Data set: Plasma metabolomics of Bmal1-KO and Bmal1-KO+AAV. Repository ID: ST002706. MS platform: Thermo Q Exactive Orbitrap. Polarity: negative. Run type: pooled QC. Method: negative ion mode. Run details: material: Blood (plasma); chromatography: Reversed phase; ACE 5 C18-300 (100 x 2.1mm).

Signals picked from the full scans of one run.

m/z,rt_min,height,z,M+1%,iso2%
531.117,8.72,1.0e5,-,-,-
159.103,8.72,9.9e4,-,-,-
503.125,8.72,6.9e4,-,-,-
231.780,8.72,6.2e4,-,-,-
232.381,8.72,5.9e4,-,-,-
525.104,8.72,4.9e4,-,-,-
254.065,8.72,4.3e4,-,-,-
380.010,8.72,3.6e4,-,-,-
599.106,8.72,3.3e4,-,-,-
314.020,8.72,2.6e4,-,-,-
549.123,8.72,1.9e4,-,-,-
742.226,8.72,1.1e5,1,43,-
225.985,8.72,8.4e4,-,-,-
317.060,8.72,6.3e4,-,-,-
246.131,8.72,4.6e4,-,-,-
332.007,8.72,4.1e4,-,-,-
231.712,8.72,4.0e4,-,-,-
179.991,8.72,4.0e4,-,-,-
764.206,8.72,3.8e4,1,25,-
73.065,8.72,2.1e4,-,-,-
384.021,8.73,1.1e5,-,-,-
92.007,8.73,1.0e5,-,-,-
320.057,8.73,9.2e4,-,-,-
338.025,8.73,6.5e4,-,-,-
257.935,8.73,7.6e4,-,-,-
312.023,8.73,6.5e4,-,-,-
96.960,8.73,4.3e4,-,-,-
203.129,8.73,2.3e4,-,-,-
532.120,8.73,2.2e4,-,-,-
93.007,8.73,4.4e4,-,-,-
86.024,8.73,2.3e4,-,-,-
162.839,8.74,3.6e4,-,-,-
361.222,8.74,2.0e4,-,-,-
344.094,8.74,1.9e4,-,-,-
526.014,8.74,2.1e4,-,-,-
146.966,8.74,6.0e4,-,-,-
458.027,8.74,5.7e4,-,-,-
174.002,8.74,4.8e4,-,-,-
119.947,8.74,4.0e4,-,-,-
146.983,8.74,2.2e4,-,-,-
